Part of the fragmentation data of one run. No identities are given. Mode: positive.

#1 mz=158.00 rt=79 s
124.97 100
142.98 47
115.97 42
97.96 41
133.98 35
106.96 34
78.97 25
134.94 22
134.48 22
134.98 21
107.46 21
111.40 21
89.46 20
138.96 20
111.03 19
116.93 18
152.95 18
88.95 17

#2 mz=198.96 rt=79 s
174.97 100
138.95 72
156.96 64
176.98 37
50.09 25
91.06 25
158.97 24
140.96 22
157.96 22
49.58 21
101.34 20
151.65 20
116.98 18
160.96 18
128.14 18
152.95 17
154.96 17
145.85 16

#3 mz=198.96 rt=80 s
174.97 100
156.97 85
138.95 57
120.95 42
158.97 38
140.96 25
47.41 24
176.97 24
141.97 20
192.99 19
175.97 18
121.95 18
146.92 17
164.92 17
153.10 16
134.94 16
177.01 15
107.39 14

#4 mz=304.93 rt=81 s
263.90 100
227.13 70
212.92 51
276.39 51
196.42 50
286.90 50
203.92 49
251.94 46
112.99 45
227.89 44
269.92 41
239.88 40
254.39 40
236.91 39
237.86 39
222.03 38
234.94 38
272.37 38

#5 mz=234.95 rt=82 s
234.95 100
216.94 67
198.94 65
160.91 46
182.91 41
180.92 40
198.91 36
153.97 32
216.96 31
54.73 30
187.92 29
199.94 29
185.93 28
234.90 27
155.92 26
233.43 26
152.96 26
180.96 26

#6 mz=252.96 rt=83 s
234.95 100
216.94 49
198.93 41
235.95 31
236.94 28
252.95 22
240.44 21
180.92 19
107.88 16
140.97 16
243.92 16
164.98 15
181.42 15
194.91 15
78.34 15
216.98 14
241.21 14
152.91 13

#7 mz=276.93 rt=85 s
234.95 100
134.94 78
216.95 60
198.93 57
180.93 51
194.92 50
134.95 49
220.41 49
164.00 48
252.96 48
212.92 46
249.42 42
167.91 42
218.94 42
221.94 42
233.94 42
160.91 41
240.94 41

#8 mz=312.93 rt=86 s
294.92 100
312.93 31
230.92 27
260.92 26
291.88 24
272.91 23
260.91 23
103.10 22
258.89 21
286.93 21
249.38 21
276.90 21
119.09 20
297.90 20
250.91 20
258.81 20
174.90 19
175.34 19

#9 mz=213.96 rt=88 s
124.98 100
116.93 91
156.96 88
98.96 61
143.48 60
129.93 53
174.98 52
172.92 50
142.98 49
125.97 48
107.46 47
88.95 46
133.98 46
115.97 44
138.95 44
166.05 44
134.93 42
164.96 42

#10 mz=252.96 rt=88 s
234.95 100
198.93 83
252.95 42
235.95 31
199.93 29
216.94 25
182.92 24
215.45 22
189.01 18
183.91 17
67.38 17
248.95 17
194.90 16
200.90 16
180.95 16
167.91 16
180.92 16
200.93 16

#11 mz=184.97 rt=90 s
133.98 100
106.97 85
88.95 72
124.97 50
115.96 48
142.98 42
120.95 33
134.48 28
156.93 26
134.99 25
174.98 25
97.39 25
118.94 24
137.46 23
139.12 23
88.12 22
97.99 22
125.97 21

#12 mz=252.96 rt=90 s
234.95 100
198.92 58
216.94 52
180.92 51
235.94 35
200.93 34
236.95 30
163.95 27
208.94 27
142.42 26
62.33 24
94.21 24
111.08 23
188.97 22
191.95 22
203.90 22
230.93 21
125.50 21

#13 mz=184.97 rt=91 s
133.98 100
124.97 60
97.96 32
116.93 27
156.97 25
138.96 23
142.99 18
134.98 17
98.46 17
97.98 17
154.96 17
135.95 17
125.98 16
143.49 16
123.97 15
134.95 15
121.48 15
144.00 14

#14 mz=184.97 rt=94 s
133.98 100
124.97 69
142.98 56
106.96 49
174.99 43
152.95 40
138.45 35
118.93 35
125.98 33
145.91 33
88.95 32
134.48 32
120.95 30
97.96 29
135.97 29
154.96 28
87.58 28
138.96 26

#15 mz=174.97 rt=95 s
174.97 100
138.95 82
156.96 70
139.95 50
125.97 42
158.97 37
172.94 36
143.48 34
77.75 32
87.28 32
133.98 32
121.94 32
105.06 30
106.99 28
139.97 28
140.97 28
157.96 25
86.01 25

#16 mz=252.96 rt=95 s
234.95 100
198.93 53
216.93 40
252.97 29
236.95 23
138.96 22
235.95 19
166.01 16
216.99 16
214.50 15
213.92 15
221.40 15
136.94 14
185.93 14
106.60 13
186.40 13
252.94 13
163.96 13

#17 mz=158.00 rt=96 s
133.98 100
142.98 79
124.97 49
106.96 40
88.95 37
97.96 25
134.94 25
138.95 25
47.60 24
107.96 24
116.47 23
125.98 21
131.16 21
140.96 21
107.46 20
115.99 20
115.97 20
120.94 19

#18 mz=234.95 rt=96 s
198.93 100
234.95 77
180.91 38
231.95 38
165.94 37
178.16 30
97.83 29
56.70 28
188.93 26
100.05 26
178.94 25
209.94 25
168.97 24
186.94 24
116.92 24
195.92 24
171.63 23
234.99 23

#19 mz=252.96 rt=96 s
234.95 100
216.94 75
198.93 46
208.93 23
216.85 20
191.95 19
197.72 19
252.94 18
236.94 18
140.91 16
194.91 15
202.93 15
203.93 15
146.07 15
216.97 15
158.92 14
160.90 14
216.72 14

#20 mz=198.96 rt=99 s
138.95 100
156.97 61
157.97 46
174.97 38
176.98 37
120.95 36
158.96 27
135.43 24
140.96 24
172.48 24
85.16 23
117.93 23
134.94 22
130.24 22
175.97 22
180.91 22
122.63 21
122.95 21

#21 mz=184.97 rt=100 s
133.98 100
124.97 99
115.97 65
134.48 42
142.98 40
136.95 32
98.96 29
138.97 29
106.96 28
135.95 28
140.87 27
108.96 26
125.97 26
138.91 25
88.96 24
118.94 23
107.46 23
116.47 22

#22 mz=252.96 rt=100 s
234.95 100
216.94 73
180.92 61
198.93 61
208.92 42
199.93 29
252.97 29
200.93 25
235.96 23
178.92 18
173.94 18
214.97 18
232.95 18
238.91 18
96.93 17
127.94 17
230.91 17
174.99 17

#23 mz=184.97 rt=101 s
133.98 100
106.97 67
142.99 65
97.96 58
88.95 50
124.89 38
124.97 38
155.96 38
164.96 38
134.48 36
156.46 36
146.02 34
159.10 34
115.97 32
116.47 31
97.62 30
174.98 28
116.97 28

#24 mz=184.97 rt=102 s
133.98 100
142.98 96
106.96 75
124.97 63
88.95 60
97.96 59
125.97 55
172.97 49
118.93 38
174.98 37
90.95 36
134.95 36
151.99 35
116.97 34
98.96 33
138.95 33
146.94 33
163.97 32

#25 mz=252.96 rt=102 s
198.92 100
216.94 69
234.95 50
252.95 33
180.91 32
65.53 29
156.97 28
230.93 28
179.97 27
235.96 27
234.98 26
199.43 26
199.92 26
138.68 25
146.96 25
217.92 24
221.41 24
167.92 24

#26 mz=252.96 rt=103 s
234.95 100
198.93 83
216.94 72
180.92 27
208.92 23
235.95 23
236.94 20
135.94 19
162.91 19
187.16 18
221.93 18
69.33 17
78.30 16
198.81 15
198.88 15
218.94 15
72.17 14
178.92 14

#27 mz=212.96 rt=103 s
133.98 100
142.98 39
194.90 35
143.99 28
104.45 26
212.93 26
115.97 26
106.96 25
62.21 24
134.48 24
150.96 23
116.96 22
172.97 21
174.98 21
134.94 21
124.97 20
184.96 20
125.97 20

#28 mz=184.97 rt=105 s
124.97 100
143.48 67
115.97 53
104.96 45
116.93 38
145.96 37
136.95 36
97.96 33
134.95 32
142.99 32
98.95 31
88.96 30
108.96 30
116.47 29
134.48 29
140.96 29
172.99 29
84.96 28

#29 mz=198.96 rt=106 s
174.97 100
156.96 97
138.95 76
158.97 39
176.98 39
120.96 38
116.93 30
156.98 27
124.98 26
97.54 25
169.08 25
157.96 24
109.53 23
170.95 22
194.92 22
79.50 22
138.87 22
156.53 21

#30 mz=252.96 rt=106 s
234.94 100
198.93 61
216.94 51
252.97 51
235.94 42
252.96 38
208.93 38
230.92 25
199.92 25
181.92 23
186.41 23
141.81 23
103.12 23
235.02 22
58.00 21
212.92 21
217.94 21
209.92 20

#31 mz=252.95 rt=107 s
234.95 100
216.93 54
198.93 43
199.93 20
157.41 20
148.06 19
120.95 16
178.93 15
201.93 15
138.97 15
165.66 15
61.17 14
180.92 14
181.92 14
212.92 14
244.87 14
163.41 13
111.00 13

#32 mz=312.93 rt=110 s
294.92 100
276.91 49
295.91 44
277.92 34
258.90 33
288.90 33
215.96 31
250.93 31
269.92 28
278.92 28
209.12 28
219.92 27
260.91 27
291.03 27
263.07 25
261.90 25
208.93 23
294.22 23

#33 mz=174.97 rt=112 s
174.97 100
138.95 82
156.96 49
133.98 26
88.95 24
125.47 24
158.97 22
124.97 22
72.72 21
131.97 21
144.47 20
47.62 20
113.87 20
116.00 20
120.93 20
134.94 20
122.95 19
140.96 18

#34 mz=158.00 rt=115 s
124.97 100
115.97 70
133.98 49
134.94 41
142.98 33
143.98 29
99.95 29
128.96 27
97.96 26
116.93 26
88.95 25
106.96 24
107.46 24
92.92 24
116.47 22
98.47 22
152.95 22
51.13 21

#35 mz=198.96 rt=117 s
174.97 100
156.96 83
134.94 52
148.62 35
79.68 34
89.05 33
138.96 29
152.95 29
173.93 29
126.95 28
140.96 28
106.58 27
157.96 27
159.97 27
193.00 26
158.97 26
120.94 25
139.96 25

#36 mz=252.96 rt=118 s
198.92 100
234.95 92
180.92 69
217.94 47
236.95 42
216.94 40
252.95 39
74.35 32
200.93 31
226.53 29
120.96 29
185.93 28
202.95 27
193.89 27
231.93 27
219.95 26
138.96 26
140.30 25

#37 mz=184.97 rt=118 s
115.97 100
133.98 79
124.97 66
142.98 66
98.46 34
138.96 30
110.99 30
146.95 29
102.96 29
150.45 28
88.95 28
116.47 28
140.01 28
136.94 27
74.46 26
166.44 26
106.97 25
142.66 25

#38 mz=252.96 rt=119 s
234.95 100
198.93 70
216.94 59
180.92 43
208.93 42
200.92 24
96.94 20
67.90 19
115.40 17
157.49 16
153.93 16
196.96 16
210.92 16
229.95 16
163.96 16
174.99 16
167.92 15
203.91 15

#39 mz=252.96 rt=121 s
198.93 100
234.95 90
216.94 49
252.97 32
183.91 23
230.92 22
216.89 20
216.41 20
71.15 19
185.90 19
183.93 18
199.92 18
217.94 18
134.54 18
110.44 18
160.91 18
190.93 17
116.70 16

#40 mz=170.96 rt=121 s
142.98 100
116.93 93
134.48 65
171.00 60
89.45 58
134.94 58
57.73 51
118.93 50
152.96 50
163.97 48
56.33 45
115.97 45
169.07 45
46.57 43
116.69 38
133.98 30
94.46 27
139.31 25

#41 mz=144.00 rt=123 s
133.98 100
124.97 58
106.96 56
129.76 43
134.00 40
138.95 40
67.43 39
115.97 36
116.93 35
134.94 32
94.37 22
133.40 15

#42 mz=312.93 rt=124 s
276.91 100
294.91 54
278.91 53
258.89 44
215.89 31
194.92 31
96.85 30
260.89 29
156.89 27
269.92 27
178.90 26
240.93 26
284.92 24
64.37 23
293.90 23
106.94 22
234.06 22
243.89 22

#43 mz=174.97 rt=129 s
174.97 100
156.96 96
138.95 67
51.17 39
121.95 37
170.99 35
140.96 32
99.04 31
120.95 31
170.96 30
106.96 29
163.96 29
172.75 29
172.98 29
97.71 29
139.95 29
158.97 27
157.96 27

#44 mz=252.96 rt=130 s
198.92 100
234.95 68
252.95 38
236.95 32
216.93 32
252.99 24
173.93 20
131.20 18
205.96 17
163.96 15
137.97 14
160.91 14
204.91 14
217.93 14
45.19 13
116.99 13
199.07 13
61.25 13

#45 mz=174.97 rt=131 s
156.96 100
174.97 62
138.95 44
111.96 31
157.96 29
155.97 28
129.11 28
84.15 26
118.93 25
120.95 24
124.57 23
67.45 23
116.98 23
128.95 23
133.98 23
82.57 22
128.52 22
142.98 22

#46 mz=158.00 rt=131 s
124.97 100
133.98 95
97.96 75
142.99 73
115.97 64
134.95 59
106.97 47
116.93 46
135.00 45
108.96 43
134.48 42
143.98 40
88.96 38
134.98 36
145.48 35
89.33 34
116.47 33
135.98 33

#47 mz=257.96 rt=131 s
236.94 100
200.92 54
198.92 47
217.93 43
140.99 39
218.93 39
212.92 36
127.01 35
234.94 35
176.96 32
182.90 32
133.98 30
95.95 30
177.91 28
122.66 28
238.94 28
107.05 27
138.96 26

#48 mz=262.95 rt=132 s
234.95 100
198.93 47
241.43 31
70.85 30
156.09 29
200.79 28
238.88 28
60.37 27
125.65 27
214.95 27
98.46 27
169.43 26
180.92 26
72.59 25
164.06 25
216.94 25
224.93 24
235.95 24

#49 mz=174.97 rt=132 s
174.97 100
156.96 67
138.96 37
124.97 28
63.30 28
158.97 25
128.07 24
157.96 24
104.95 23
173.46 23
106.96 22
113.11 21
116.46 21
102.40 20
100.96 20
70.94 19
128.73 19
134.94 19

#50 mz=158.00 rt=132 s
133.98 100
124.97 53
106.96 52
138.95 37
134.94 34
142.99 23
114.57 22
125.97 21
143.01 19
98.45 18
116.93 17
154.95 17
152.95 16
116.97 15
120.93 15
135.94 15
143.49 15
147.01 15

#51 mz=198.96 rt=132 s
174.98 100
156.97 91
158.97 50
120.95 45
122.95 37
74.56 34
193.00 34
48.26 33
116.94 32
140.95 32
138.95 31
115.97 30
70.11 29
158.99 29
110.11 28
195.91 28
194.91 27
103.36 27

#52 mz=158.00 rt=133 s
124.97 100
97.96 97
116.93 88
133.98 60
115.97 57
143.49 52
106.96 45
152.95 43
120.94 32
142.98 30
88.96 29
145.99 29
98.47 29
98.95 28
99.08 27
124.95 27
125.98 27
134.98 26

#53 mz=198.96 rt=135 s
138.95 100
174.97 93
156.96 79
120.95 53
140.96 53
176.97 45
122.94 43
116.93 33
53.59 30
83.68 30
49.69 28
158.96 28
146.77 27
157.96 27
96.25 27
136.97 27
137.03 26
140.98 26

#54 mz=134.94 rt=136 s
134.94 100
116.93 59
104.46 58
124.98 50
101.67 48
120.93 39

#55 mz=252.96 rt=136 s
234.95 100
198.93 58
216.94 40
252.96 36
217.93 25
168.93 23
208.92 22
239.93 20
236.94 16
178.92 15
229.07 14
136.94 13
180.92 13
225.40 13
185.92 13
195.92 13
230.93 13
193.95 13

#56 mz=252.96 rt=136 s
234.95 100
198.93 73
216.94 34
252.95 27
198.50 18
208.92 18
196.94 18
136.95 17
186.67 17
213.99 17
139.81 16
212.92 16
138.96 16
164.99 16
181.57 16
134.94 15
180.92 15
200.93 15

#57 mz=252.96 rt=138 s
234.95 100
198.93 76
216.94 39
199.93 26
218.93 22
180.92 21
203.43 19
236.95 18
181.24 17
198.45 17
170.97 16
252.96 16
161.85 15
53.57 14
134.94 14
54.86 14
82.68 14
138.96 14

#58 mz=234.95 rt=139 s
234.95 100
198.92 73
132.90 52
216.94 46
200.92 45
184.05 37
168.92 36
203.93 35
178.93 33
198.96 32
169.91 31
182.92 31
202.87 30
146.08 28
213.96 27
227.90 27
184.95 27
186.94 26

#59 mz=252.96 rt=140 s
234.95 100
198.93 56
216.94 51
236.94 27
168.71 26
252.98 25
234.73 23
95.21 21
233.69 21
186.94 19
231.53 19
156.97 18
168.32 18
66.67 17
200.92 16
230.93 16
51.27 16
181.92 16

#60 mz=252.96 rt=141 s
216.94 100
180.92 80
198.93 61
236.95 56
234.95 55
217.94 52
252.95 35
238.90 27
90.56 26
229.10 26
172.41 25
174.98 25
70.98 25
192.67 25
223.94 24
76.81 24
96.95 23
208.92 23

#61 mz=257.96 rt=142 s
216.94 100
198.93 85
200.93 73
215.98 57
125.94 55
104.13 54
208.93 54
154.91 52
177.90 52
234.94 51
108.16 49
254.94 48
196.55 47
134.95 46
223.99 46
237.94 46
198.91 43
69.72 40

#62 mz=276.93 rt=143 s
234.95 100
243.92 35
164.92 34
134.95 31
246.92 31
44.98 30
116.94 30
142.94 30
242.92 30
180.96 29
198.93 27
217.94 27
216.94 27
65.92 26
170.96 26
199.93 25
47.49 24
216.42 24

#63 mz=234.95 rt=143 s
234.95 100
216.94 60
200.92 57
198.91 42
164.95 38
83.72 37
211.93 33
168.93 32
182.93 32
184.97 32
130.91 32
185.94 32
166.08 31
232.97 30
198.94 29
140.96 28
178.92 28
216.88 28

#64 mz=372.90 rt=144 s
354.88 100
336.87 57
255.92 40
335.87 34
298.88 33
293.86 32
291.40 32
322.42 31
357.90 30
291.34 30
346.87 29
246.89 28
308.89 28
118.94 27
128.07 24
319.87 24
194.85 23
318.86 23

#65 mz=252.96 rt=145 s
234.95 100
216.94 78
198.93 75
236.96 42
236.95 36
235.94 35
168.93 31
180.92 29
88.26 24
165.48 24
224.91 23
119.08 22
241.88 22
146.30 22
218.93 22
200.92 21
87.40 21
150.94 21

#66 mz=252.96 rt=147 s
216.94 100
234.95 88
198.93 31
208.93 31
235.93 22
194.91 17
203.91 17
155.93 16
181.91 16
218.92 15
52.92 15
230.86 15
71.85 15
226.56 15
198.41 14
213.44 14
161.95 14
135.07 13

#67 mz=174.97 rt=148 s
156.96 100
174.97 69
140.95 38
170.96 31
90.61 27
122.95 24
138.96 23
76.37 19
106.96 19
131.57 19
152.95 19
120.95 19
138.98 19
100.59 18
118.94 18
70.87 17
160.98 17
68.91 17

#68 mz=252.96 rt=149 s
234.95 100
198.93 74
216.94 68
180.92 52
156.98 32
236.93 32
235.95 29
185.90 26
154.96 23
218.94 21
78.56 21
158.93 21
180.12 21
98.12 20
172.99 20
71.63 19
116.38 19
163.96 19

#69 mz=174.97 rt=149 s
174.97 100
156.96 43
138.95 38
107.00 33
115.96 25
126.72 24
133.97 22
48.74 21
141.95 20
154.95 20
140.95 19
143.49 19
81.35 18
134.94 18
158.97 18
61.81 17
174.73 16
158.55 16

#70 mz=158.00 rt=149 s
115.97 100
124.97 76
106.97 67
97.96 55
142.99 45
134.95 43
133.98 42
106.99 35
147.48 28
134.98 28
116.93 27
125.47 27
116.47 26
121.95 23
120.94 21
122.96 20
90.67 19
152.96 18

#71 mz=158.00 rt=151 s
133.98 100
134.98 90
97.96 64
142.98 64
116.93 62
125.97 62
89.92 56
106.97 54
116.97 51
144.48 47
124.97 46
134.49 45
76.09 44
120.94 44
134.94 44
152.96 43
143.48 41
45.60 38

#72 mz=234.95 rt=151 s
216.93 100
198.93 74
59.50 46
208.90 43
166.90 42
200.92 42
234.95 41
148.02 40
185.93 39
218.93 39
141.97 38
178.93 38
196.94 38
191.95 37
208.93 37
132.96 35
168.92 35
186.93 35

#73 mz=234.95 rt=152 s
234.95 100
216.94 41
200.92 33
60.17 33
160.93 30
151.05 28
161.95 28
157.93 27
180.93 24
168.93 23
63.17 23
138.94 22
150.17 22
152.95 22
160.96 22
178.90 22
218.94 22
201.08 21

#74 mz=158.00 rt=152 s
115.97 100
97.96 99
133.97 63
124.97 61
143.49 43
98.47 41
124.57 41
143.99 38
118.06 35
88.96 35
121.64 35
89.46 34
89.96 34
106.98 34
116.97 32
49.36 31
107.46 31
107.96 31

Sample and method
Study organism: Actinomyces
Mass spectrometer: maXis
Project: ICBG Stuffs Upload
Repository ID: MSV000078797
